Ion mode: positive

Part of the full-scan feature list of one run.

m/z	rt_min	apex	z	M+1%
451.398	15.19	7.6e1	-	-
612.543	15.19	6.8e1	-	-
484.479	15.20	1.6e2	-	-
465.418	15.20	1.0e2	-	-
455.431	15.20	9.5e1	-	-
529.440	15.20	9.0e1	-	-
527.431	15.20	6.6e1	-	-
383.216	15.20	6.2e1	-	-
501.410	15.20	5.5e1	-	-
409.357	15.20	5.2e1	-	-
688.656	15.20	5.1e1	-	-
117.965	15.20	4.3e1	-	-
381.206	15.20	4.1e1	-	-
398.373	15.20	3.7e1	-	-
424.380	15.20	1.3e2	-	-
586.522	15.20	1.1e2	-	-
634.612	15.20	1.0e2	-	-
488.422	15.20	7.6e1	-	-
554.453	15.20	7.5e1	-	-
335.278	15.20	6.3e1	-	-
428.425	15.20	5.8e1	-	-
282.225	15.20	4.3e1	-	-
675.647	15.20	4.3e1	-	-
172.986	15.20	3.8e1	-	-
663.455	15.20	3.6e1	-	-
443.440	15.20	3.3e1	-	-
493.449	15.21	1.4e2	-	-
284.913	15.21	1.1e2	-	-
517.451	15.21	8.7e1	-	-
454.362	15.21	7.5e1	-	-
366.318	15.21	7.1e1	-	-
425.374	15.21	6.2e1	-	-
623.620	15.21	5.7e1	-	-
352.310	15.21	3.9e1	-	-
514.525	15.21	3.7e1	-	-
100.015	15.22	9.2e1	-	-
630.577	15.22	8.6e1	-	-
660.627	15.22	6.7e1	-	-
672.508	15.22	6.6e1	-	-
485.490	15.22	6.4e1	-	-
245.889	15.22	6.1e1	-	-
398.365	15.22	3.9e1	-	-
338.338	15.22	3.5e1	-	-
678.243	15.22	3.3e1	-	-
140.999	15.23	1.4e2	-	-
113.019	15.23	1.3e2	-	-
618.587	15.23	1.2e2	-	-
498.397	15.23	1.1e2	-	-
423.355	15.23	9.2e1	-	-
463.398	15.23	8.0e1	-	-
448.380	15.23	7.9e1	-	-
716.543	15.23	7.3e1	-	-
656.590	15.23	6.6e1	-	-
165.994	15.23	6.3e1	-	-
659.506	15.23	5.1e1	-	-
613.545	15.23	4.9e1	-	-
669.286	15.23	4.8e1	-	-
686.645	15.23	4.4e1	-	-
241.886	15.23	4.4e1	-	-
138.982	15.23	4.1e1	-	-
774.585	15.23	3.8e1	-	-
149.952	15.23	3.7e1	-	-
112.521	15.24	1.2e2	-	-
547.494	15.24	1.1e2	-	-
582.585	15.24	9.8e1	-	-
587.531	15.24	7.1e1	-	-
419.334	15.24	4.7e1	-	-
533.368	15.24	3.8e1	-	-
444.455	15.24	3.7e1	-	-
223.992	15.25	1.4e2	-	-
646.613	15.25	1.0e2	1	61
630.591	15.25	9.1e1	-	-
702.531	15.25	8.9e1	-	-
408.364	15.25	8.4e1	-	-
439.397	15.25	6.7e1	-	-
412.387	15.25	6.5e1	-	-
391.294	15.25	6.4e1	-	-
690.664	15.25	5.3e1	-	-
472.485	15.25	5.0e1	-	-
885.539	15.25	4.1e1	-	-
556.464	15.26	1.5e2	-	-
481.454	15.26	1.5e2	-	-
453.415	15.26	1.1e2	-	-
636.626	15.26	9.2e1	-	-
615.521	15.26	9.1e1	-	-
442.438	15.26	9.1e1	-	-
624.632	15.26	8.6e1	1	47
115.969	15.26	8.6e1	-	-
553.540	15.26	8.0e1	-	-
142.995	15.26	7.7e1	-	-
640.583	15.26	6.5e1	-	-
486.399	15.26	5.8e1	-	-
286.908	15.26	5.8e1	-	-
111.281	15.26	5.7e1	-	-
453.791	15.26	5.2e1	-	-
185.992	15.26	4.6e1	-	-
654.597	15.26	4.5e1	-	-
678.676	15.26	4.5e1	-	-
183.969	15.26	4.4e1	-	-
111.328	15.26	3.7e1	-	-
415.304	15.26	3.5e1	-	-
671.634	15.26	3.4e1	-	-
141.987	15.26	1.6e2	-	-
593.581	15.26	9.2e1	-	-
648.631	15.26	8.6e1	-	-
540.438	15.26	7.4e1	-	-
500.426	15.26	6.8e1	-	-
603.552	15.26	6.5e1	-	-
581.573	15.26	6.5e1	-	-
471.470	15.26	6.5e1	-	-
433.349	15.26	5.4e1	-	-
680.689	15.26	3.9e1	-	-
526.428	15.27	1.5e2	-	-
588.541	15.27	1.1e2	-	-
658.504	15.27	9.9e1	-	-
662.640	15.27	8.2e1	1	47
660.641	15.27	6.7e1	-	-
527.527	15.27	6.6e1	-	-
601.533	15.27	6.6e1	-	-
573.515	15.27	6.1e1	-	-
286.912	15.27	5.0e1	-	-
573.429	15.27	3.8e1	-	-
540.447	15.28	1.1e2	-	-
525.511	15.28	9.4e1	-	-
110.021	15.28	8.9e1	-	-
581.564	15.28	8.6e1	-	-
380.330	15.28	6.7e1	-	-
101.510	15.28	6.3e1	-	-
245.884	15.28	5.8e1	-	-
631.581	15.28	5.1e1	-	-
569.578	15.28	5.1e1	-	-
158.972	15.28	5.1e1	-	-
113.969	15.28	4.5e1	-	-
511.397	15.28	4.3e1	-	-
704.684	15.28	4.1e1	-	-
400.390	15.28	3.8e1	-	-
630.463	15.28	3.8e1	-	-
665.684	15.28	3.7e1	-	-
568.191	15.29	1.2e2	-	-
554.453	15.29	8.1e1	-	-
612.540	15.29	8.0e1	-	-
513.510	15.29	8.0e1	-	-
426.402	15.29	7.6e1	-	-
640.568	15.29	6.6e1	-	-
459.355	15.29	6.1e1	-	-
623.630	15.29	6.0e1	-	-
651.649	15.29	4.1e1	-	-
516.451	15.30	1.5e2	-	-
440.357	15.30	1.2e2	-	-
575.534	15.30	9.3e1	-	-
422.375	15.30	8.2e1	-	-
585.493	15.30	8.0e1	-	-
599.514	15.30	7.2e1	-	-
619.587	15.30	7.1e1	-	-
676.659	15.30	6.9e1	-	-
559.128	15.30	6.0e1	-	-
464.422	15.31	1.6e2	-	-
628.533	15.31	1.4e2	-	-
632.605	15.31	1.1e2	-	-
531.457	15.31	1.0e2	-	-
658.624	15.31	6.4e1	-	-
443.338	15.31	6.3e1	-	-
494.807	15.31	6.1e1	-	-
555.560	15.31	5.9e1	-	-
394.346	15.31	5.6e1	-	-
556.476	15.31	1.4e2	-	-
479.437	15.31	1.1e2	-	-
582.580	15.31	1.1e2	-	-
553.548	15.31	9.6e1	-	-
514.431	15.31	7.6e1	-	-
537.144	15.31	7.3e1	-	-
527.425	15.31	7.1e1	-	-
513.519	15.31	6.5e1	-	-
668.612	15.31	6.3e1	-	-
649.636	15.31	6.1e1	-	-
420.356	15.31	5.2e1	-	-
672.639	15.31	4.8e1	-	-
538.161	15.31	4.3e1	-	-
156.992	15.31	4.3e1	-	-
747.558	15.31	3.8e1	-	-
174.969	15.31	3.7e1	-	-
401.289	15.32	7.6e1	-	-
454.368	15.32	7.6e1	-	-
519.135	15.32	7.6e1	-	-
537.155	15.32	7.0e1	-	-
570.186	15.32	5.3e1	-	-
661.633	15.32	5.2e1	-	-
338.345	15.32	3.8e1	-	-
395.343	15.32	3.6e1	-	-
438.393	15.33	1.5e2	-	-
577.546	15.33	1.0e2	-	-
529.437	15.33	9.7e1	-	-
477.416	15.33	8.7e1	-	-
145.960	15.33	8.4e1	-	-
474.401	15.33	7.9e1	-	-
500.416	15.33	7.1e1	-	-
674.642	15.33	7.1e1	-	-
513.414	15.33	6.8e1	-	-
514.527	15.33	6.6e1	-	-
698.631	15.33	5.0e1	-	-
172.986	15.33	3.5e1	-	-
363.295	15.33	3.5e1	-	-
149.951	15.33	3.3e1	-	-
606.586	15.34	1.6e2	-	-
521.479	15.34	1.5e2	-	-
450.407	15.34	1.2e2	-	-
648.634	15.34	9.4e1	-	-
463.393	15.34	7.7e1	-	-
487.391	15.34	7.2e1	-	-
427.397	15.34	4.8e1	-	-
592.257	15.34	4.5e1	-	-
413.382	15.34	3.9e1	-	-
406.339	15.34	3.7e1	-	-
339.279	15.34	3.4e1	-	-
517.446	15.35	9.9e1	-	-
543.462	15.35	8.8e1	-	-
447.363	15.35	6.2e1	-	-
670.611	15.35	5.8e1	-	-
414.402	15.35	4.6e1	-	-
457.459	15.35	4.4e1	-	-
186.984	15.36	1.6e2	-	-
469.446	15.36	1.2e2	-	-
545.477	15.36	9.3e1	-	-
642.575	15.36	9.1e1	-	-
517.455	15.36	8.6e1	-	-
672.621	15.36	8.3e1	-	-
633.600	15.36	6.8e1	-	-
357.268	15.36	4.9e1	-	-
597.620	15.36	3.8e1	-	-
481.448	15.36	1.5e2	-	-
465.413	15.36	1.2e2	-	-
141.964	15.36	1.0e2	-	-
545.486	15.36	9.5e1	-	-
603.547	15.36	7.5e1	-	-
688.654	15.36	5.9e1	1	56
101.012	15.36	5.5e1	-	-
680.677	15.36	5.3e1	-	-
744.548	15.36	4.6e1	-	-
528.545	15.36	4.5e1	-	-
432.353	15.36	4.0e1	-	-
464.418	15.37	1.5e2	-	-
483.468	15.37	1.4e2	-	-
542.453	15.37	1.4e2	-	-
502.436	15.37	1.3e2	-	-
396.341	15.37	9.6e1	-	-
335.280	15.37	7.9e1	-	-
489.414	15.37	7.7e1	-	-
746.558	15.37	7.2e1	-	-
433.352	15.37	6.6e1	-	-
457.352	15.37	6.0e1	-	-
555.570	15.37	5.1e1	-	-
444.450	15.37	4.1e1	-	-
188.980	15.37	3.8e1	-	-
716.701	15.37	3.7e1	-	-
584.497	15.38	1.6e2	-	-
579.559	15.38	1.1e2	-	-
674.651	15.38	7.6e1	-	-
610.520	15.38	7.1e1	-	-
684.620	15.38	6.6e1	-	-
461.376	15.38	6.6e1	-	-
635.622	15.38	6.6e1	-	-
716.543	15.38	4.8e1	-	-
156.996	15.38	4.3e1	-	-
117.965	15.38	3.5e1	-	-
454.434	15.39	1.5e2	-	-
658.503	15.39	1.1e2	-	-
577.537	15.39	1.1e2	-	-
644.478	15.39	5.2e1	-	-
663.459	15.39	3.8e1	-	-
381.326	15.39	3.4e1	-	-
519.470	15.40	1.5e2	-	-
616.565	15.40	1.3e2	-	-
512.415	15.40	1.0e2	-	-
650.640	15.40	9.8e1	-	-
451.401	15.40	9.8e1	-	-
408.361	15.40	8.9e1	-	-
454.365	15.40	8.5e1	-	-
485.378	15.40	8.4e1	-	-
631.592	15.40	6.6e1	-	-
183.971	15.40	3.8e1	-	-
791.576	15.40	3.7e1	-	-
313.907	15.40	3.6e1	-	-
456.451	15.41	1.3e2	-	-
553.548	15.41	1.0e2	-	-
612.542	15.41	1.0e2	-	-
422.368	15.41	9.7e1	-	-
591.556	15.41	9.3e1	-	-
605.567	15.41	8.8e1	-	-
461.385	15.41	7.3e1	-	-
664.659	15.41	7.1e1	-	-
412.388	15.41	6.2e1	-	-
686.646	15.41	4.8e1	1	65
398.372	15.41	4.4e1	-	-
702.686	15.41	4.2e1	-	-
539.414	15.41	3.6e1	-	-
588.539	15.42	1.5e2	-	-
556.475	15.42	1.4e2	-	-
622.618	15.42	1.3e2	-	-
463.398	15.42	8.8e1	-	-
656.593	15.42	8.2e1	-	-
475.402	15.42	7.7e1	-	-
429.319	15.42	4.7e1	-	-
430.437	15.42	3.5e1	-	-
586.518	15.42	1.5e2	-	-
465.421	15.42	9.1e1	-	-
621.605	15.42	9.0e1	-	-
597.496	15.42	7.0e1	-	-
555.458	15.42	6.5e1	-	-
472.476	15.42	6.0e1	-	-
353.288	15.42	3.9e1	-	-
644.592	15.43	1.1e2	-	-
630.583	15.43	1.1e2	-	-
503.432	15.43	8.5e1	-	-
671.603	15.43	4.5e1	-	-
704.703	15.43	3.7e1	-	-
665.673	15.43	3.5e1	-	-
483.462	15.44	1.2e2	-	-
575.527	15.44	1.2e2	-	-
498.393	15.44	1.1e2	-	-
513.512	15.44	9.4e1	-	-
635.613	15.44	7.8e1	-	-
499.396	15.44	6.0e1	-	-
672.640	15.44	5.8e1	-	-
291.256	15.44	3.9e1	-	-
464.422	15.45	1.5e2	-	-
637.640	15.45	5.9e1	-	-
351.267	15.45	4.1e1	-	-
313.248	15.45	3.8e1	-	-
516.446	15.46	1.2e2	-	-
571.488	15.46	1.1e2	-	-
379.303	15.46	6.7e1	-	-
245.888	15.46	5.7e1	-	-
653.659	15.46	3.5e1	-	-
450.399	15.47	1.3e2	-	-
579.552	15.47	1.2e2	-	-
593.572	15.47	1.1e2	-	-
271.278	15.47	9.8e1	-	-
647.615	15.47	6.5e1	-	-
443.336	15.47	6.4e1	-	-
472.487	15.47	6.3e1	-	-
627.557	15.47	5.3e1	-	-
630.471	15.47	4.2e1	-	-
458.475	15.47	4.2e1	-	-
688.518	15.47	4.0e1	-	-
243.889	15.47	1.4e2	-	-
565.540	15.47	1.3e2	-	-
491.434	15.47	1.1e2	-	-
442.434	15.47	8.6e1	-	-
449.383	15.47	8.4e1	-	-
447.368	15.47	7.2e1	-	-
471.476	15.47	7.2e1	-	-
434.367	15.47	6.9e1	-	-
569.583	15.47	5.9e1	-	-
365.295	15.47	4.0e1	-	-
542.460	15.48	1.5e2	1	56
554.563	15.48	1.4e2	-	-
617.573	15.48	7.0e1	-	-
501.401	15.48	6.8e1	-	-
629.572	15.48	5.6e1	-	-
158.964	15.48	3.6e1	-	-
598.524	15.49	1.3e2	-	-
424.374	15.49	1.3e2	-	-
623.618	15.49	8.3e1	-	-
678.678	15.49	8.1e1	-	-
645.608	15.49	7.0e1	-	-
690.671	15.49	5.9e1	-	-
420.357	15.49	5.0e1	-	-
744.556	15.49	4.2e1	-	-
710.620	15.49	4.1e1	-	-
256.916	15.49	3.5e1	-	-
533.484	15.50	1.5e2	-	-
642.573	15.50	1.1e2	-	-
609.609	15.50	9.1e1	-	-
599.512	15.50	8.3e1	-	-
515.432	15.50	7.7e1	-	-
613.539	15.50	7.4e1	-	-
514.534	15.50	5.4e1	-	-
700.664	15.50	5.3e1	-	-
659.615	15.50	4.8e1	-	-
444.446	15.50	4.6e1	-	-
669.590	15.50	4.3e1	-	-
291.253	15.50	4.0e1	-	-
102.091	15.50	3.4e1	-	-
531.463	15.51	1.1e2	-	-
650.640	15.51	1.1e2	-	-
499.501	15.51	8.8e1	-	-
428.418	15.51	7.1e1	-	-
666.667	15.51	6.0e1	-	-
682.609	15.51	5.9e1	-	-
425.385	15.51	5.7e1	-	-
714.685	15.51	4.4e1	-	-
600.535	15.52	1.4e2	1	60
581.568	15.52	1.2e2	-	-
638.645	15.52	7.6e1	-	-
425.376	15.52	7.0e1	-	-
716.690	15.52	5.3e1	-	-
471.358	15.52	4.2e1	-	-
920.703	15.52	3.9e1	-	-
791.590	15.52	3.6e1	-	-
481.453	15.53	1.5e2	-	-
